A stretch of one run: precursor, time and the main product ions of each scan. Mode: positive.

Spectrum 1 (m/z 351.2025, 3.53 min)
131.0469:49 181.1028:45 198.9355:45 204.9195:51 219.1141:44 228.0613:47 258.9182:45 270.9353:47 294.0237:49 312.9021:100 320.9124:45 323.0265:46 330.9146:44 347.1321:43

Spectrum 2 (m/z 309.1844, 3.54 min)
124.0770:71 126.0934:100 138.0932:55 162.9266:45 166.0895:99 182.9340:38 192.0322:37 193.1259:45 212.9393:43 230.9292:42 233.0177:42 242.9182:50 250.9503:38 260.9149:74

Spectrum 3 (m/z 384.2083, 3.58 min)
219.1199:11 229.0309:10 230.9394:10 231.1138:10 262.1498:10 310.3761:11 313.2040:10 315.1098:10 325.3987:14 336.0207:10 338.3925:10 348.8622:13 382.1864:20 384.2091:100

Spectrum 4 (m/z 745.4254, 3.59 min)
338.8100:14 486.3028:12 492.2854:12 530.2773:15 544.1476:14 550.7505:21 556.8343:18 564.8323:14 565.3054:13 579.9590:17 608.2129:18 631.0848:18 663.6875:15 745.4212:100

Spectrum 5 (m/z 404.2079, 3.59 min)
307.9231:30 310.9128:29 314.9043:26 318.9261:29 330.8458:30 335.3789:29 337.9607:28 338.8723:39 340.3687:36 344.8813:27 353.8985:27 359.3593:27 387.1379:26 404.2073:100

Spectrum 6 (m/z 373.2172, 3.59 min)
180.9441:61 198.9552:81 215.9264:49 227.9629:49 245.8707:55 296.9280:49 306.9077:54 308.9122:50 314.2096:60 320.6771:51 350.8893:53 354.8949:100 355.1050:67 356.8905:73

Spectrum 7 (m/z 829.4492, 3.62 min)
107.9685:19 162.1248:17 403.3232:15 489.7497:14 494.8542:18 601.7661:14 644.9944:15 646.3446:15 655.3210:15 670.2097:19 682.6476:20 693.4851:30 809.4672:14 829.4554:100

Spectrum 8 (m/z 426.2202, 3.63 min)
180.0331:27 232.9266:25 308.0593:30 323.8604:26 329.3741:26 329.9595:25 339.2278:37 343.3677:29 345.4212:32 359.8688:25 368.3619:25 376.8885:25 378.8422:25 426.2172:100

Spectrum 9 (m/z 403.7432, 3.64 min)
126.0558:46 139.0928:51 245.9300:48 286.0184:51 290.3496:50 313.8816:47 325.1187:55 336.8913:49 337.1183:50 347.1284:65 365.1053:69 365.1414:100 374.8590:47 383.1624:53

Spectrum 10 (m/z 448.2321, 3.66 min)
306.0471:6 308.8947:7 320.9338:7 335.3279:5 359.8311:7 361.4108:5 370.8818:7 371.3838:5 375.8461:8 384.3198:6 388.8930:8 401.9694:6 431.1381:5 448.2322:100

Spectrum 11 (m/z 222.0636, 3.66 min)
117.0933:54 134.9442:97 139.0459:45 152.9533:67 153.0616:67 162.0254:64 162.9765:42 171.0747:71 176.0353:58 180.0358:81 180.9493:48 182.9421:79 183.0762:62 192.0790:100

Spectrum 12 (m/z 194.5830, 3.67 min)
112.0819:54 121.0280:46 136.0086:51 153.0645:51 155.0625:56 162.0240:72 162.0694:45 171.0739:49 180.0349:100 183.0761:52 184.0339:46 189.0352:45 191.1535:44 192.0813:48
